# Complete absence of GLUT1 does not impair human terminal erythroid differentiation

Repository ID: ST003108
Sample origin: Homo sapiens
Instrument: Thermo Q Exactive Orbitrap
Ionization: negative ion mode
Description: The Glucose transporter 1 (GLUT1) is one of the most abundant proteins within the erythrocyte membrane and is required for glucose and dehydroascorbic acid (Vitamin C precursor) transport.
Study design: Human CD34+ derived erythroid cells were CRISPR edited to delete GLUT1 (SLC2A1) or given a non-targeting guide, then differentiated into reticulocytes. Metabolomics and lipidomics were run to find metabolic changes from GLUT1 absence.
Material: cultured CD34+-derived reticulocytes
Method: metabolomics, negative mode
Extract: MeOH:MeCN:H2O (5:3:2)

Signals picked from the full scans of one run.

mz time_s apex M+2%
320.9967 40 1.1e5 7
126.9998 41 3.0e6 1
209.0035 41 4.0e5 -
402.9998 41 7.7e4 -
373.0102 41 1.9e5 -
388.9843 41 1.5e5 -
456.9716 41 8.2e4 8
276.9914 42 4.1e5 2
291.0072 42 3.8e5 2
262.9758 42 3.6e5 3
194.9877 42 3.6e5 -
358.9947 42 2.0e5 -
292.9656 42 2.0e5 7
306.9811 42 1.9e5 -
344.9789 42 1.8e5 8
278.9498 42 1.8e5 6
374.9685 42 1.6e5 7
360.9530 42 1.4e5 7
330.9634 42 1.3e5 -
346.9372 42 1.1e5 -
387.0259 42 9.8e4 -
442.9559 42 7.5e4 -
376.9268 42 7.4e4 -
224.9777 42 8.4e4 -
316.9476 42 7.4e4 -
112.9841 43 2.4e6 -
180.9720 43 3.0e5 -
142.9738 43 2.8e5 7
248.9601 43 2.7e5 -
210.9619 43 8.7e4 -
264.9342 43 1.4e5 6
196.9461 45 8.3e4 -
128.9581 45 3.6e5 8
84.9891 49 9.1e4 -
121.0281 58 1.2e5 -
137.0230 83 8.0e4 -
134.8933 89 1.3e5 -
359.1249 101 1.3e5 -
245.0927 101 6.1e6 1
313.0802 101 2.4e5 -
203.0818 101 2.0e5 -
267.0749 101 1.2e5 -
134.0598 102 1.5e5 -
178.0499 102 8.9e4 -
157.0858 102 7.7e4 -
371.0593 102 2.6e5 -
307.1121 102 9.5e4 -
353.0489 103 3.8e5 -
168.9883 103 2.2e5 -
214.1442 103 2.1e5 -
192.0480 103 1.4e5 -
167.1067 103 1.1e5 -
208.0608 103 8.9e4 -
171.1016 103 3.7e5 -
221.0814 103 3.7e5 -
245.1391 103 1.2e5 -
115.0750 104 3.3e5 -
172.9931 104 1.3e5 15
158.9774 104 1.2e5 25
173.1173 104 1.2e5 -
174.9551 104 9.8e4 -
188.9708 104 8.7e4 -
313.1194 104 1.1e5 -
185.1174 104 1.0e5 -
329.1427 105 5.0e5 -
327.1812 105 1.9e5 -
241.1442 105 7.8e4 -
197.0599 106 1.1e5 -
199.1331 106 7.9e4 -
299.0442 107 3.4e5 -
121.0280 108 7.4e5 -
129.0907 108 2.8e5 -
221.1175 108 4.0e5 -
240.0768 108 2.8e5 5
89.0228 108 2.8e5 -
307.0650 108 7.7e4 8
239.0772 109 3.5e6 7
242.1757 109 1.3e6 1
285.0830 109 9.3e5 7
112.9841 109 4.1e5 -
275.0543 109 2.9e5 38
299.0985 109 1.7e5 6
540.3305 109 1.5e5 5
221.0664 109 1.4e5 6
443.1413 109 7.6e4 11
165.0397 110 1.5e6 8
166.0393 110 1.6e5 -
211.0456 110 1.4e5 -
421.1868 110 1.1e5 -
237.0910 110 8.2e4 -
149.0083 110 1.9e5 7
225.0614 110 8.4e4 -
223.0278 111 1.0e6 10
241.0385 111 2.3e5 -
126.9998 111 1.9e5 -
224.0273 111 1.3e5 -
83.0235 111 1.1e5 -
378.2413 111 1.1e5 -
114.9326 111 9.7e4 -
144.0442 111 8.1e5 -
136.0390 112 7.6e4 -
151.0388 112 1.4e5 -
265.1476 113 2.2e6 5
297.1526 113 6.5e5 5
339.1809 113 3.1e5 -
247.1699 113 1.8e5 -
138.0183 113 1.7e5 -
249.1492 113 1.5e5 -
291.1599 113 1.2e5 -
375.1577 113 1.0e5 -
237.0979 113 8.5e4 -
221.1176 113 3.2e6 -
289.1055 113 2.0e5 -
309.1708 114 2.8e6 64
464.3141 114 1.5e5 -
313.1644 114 8.7e4 -
279.1634 114 8.3e4 -
659.1707 115 1.3e5 -
213.1488 115 1.2e5 -
215.1645 115 8.0e4 -
325.1840 115 1.9e6 4
353.2000 115 3.2e5 -
269.1756 115 2.5e5 -
162.0548 115 2.4e5 -
311.1860 115 1.2e5 -
199.1330 115 9.6e4 -
152.0340 115 9.0e4 -
397.2260 116 1.1e5 -
407.2800 116 9.8e4 -
293.1755 117 2.3e7 2
339.1995 117 1.3e6 4
587.3585 117 9.6e5 -
599.3198 117 8.8e5 6
361.1631 117 3.7e5 -
377.1370 117 1.3e5 -
378.1528 117 1.2e5 -
351.1341 117 9.3e4 -
291.1599 117 7.6e4 -
236.1048 117 3.1e6 1
221.1540 117 2.1e6 -
329.1522 117 6.1e5 30
220.1460 117 5.1e5 -
356.1713 117 4.2e5 -
524.2988 117 3.1e5 7
337.2052 117 2.2e5 -
209.1539 117 1.9e5 -
393.1010 117 1.6e5 -
309.1705 118 2.1e6 2
473.2821 118 1.3e6 4
317.1787 118 2.4e5 -
277.1805 118 2.2e5 -
217.0863 118 1.6e6 -
297.0468 118 5.5e5 -
448.2735 118 3.4e5 -
747.5657 118 1.3e5 -
298.0458 118 1.1e5 -
381.2314 118 9.3e4 -
299.0435 118 7.6e4 -
255.0790 118 3.2e5 30
351.0723 118 2.5e5 -
321.2102 118 1.1e5 -
215.0506 118 8.0e4 -
622.3359 119 1.5e5 10
428.2472 119 1.3e5 -
365.0878 119 8.7e4 -
489.2770 119 1.8e5 -
364.2492 119 1.0e5 -
192.0656 119 1.0e5 -
160.9343 119 9.6e4 -
143.1063 120 1.2e7 -
473.4025 120 1.8e5 -
211.0944 120 1.0e5 -
265.1806 120 9.5e5 -
247.1698 120 3.6e5 -
430.2629 120 1.6e5 -
149.0080 120 1.2e5 -
239.0590 120 2.8e7 10
223.0276 120 1.9e7 10
240.0580 120 3.4e6 6
224.0269 120 2.5e6 6
91.0206 120 2.8e5 -
249.1127 120 1.3e5 -
243.0529 120 9.7e4 -
285.0648 120 9.1e4 -
307.1549 120 7.8e4 -
826.5600 121 1.6e5 24
811.5322 121 5.8e5 -
838.5595 121 1.9e5 28
834.5286 121 1.8e5 -
802.5601 121 1.6e5 20
808.5132 121 1.1e5 -
837.5476 121 1.1e5 -
245.1211 121 7.4e4 -
395.2433 121 1.9e7 4
431.2200 121 2.8e6 29
458.2392 121 1.2e6 4
197.1537 121 1.1e5 -
495.1690 121 1.0e5 -
465.3037 122 9.0e5 -
393.2281 122 3.3e5 -
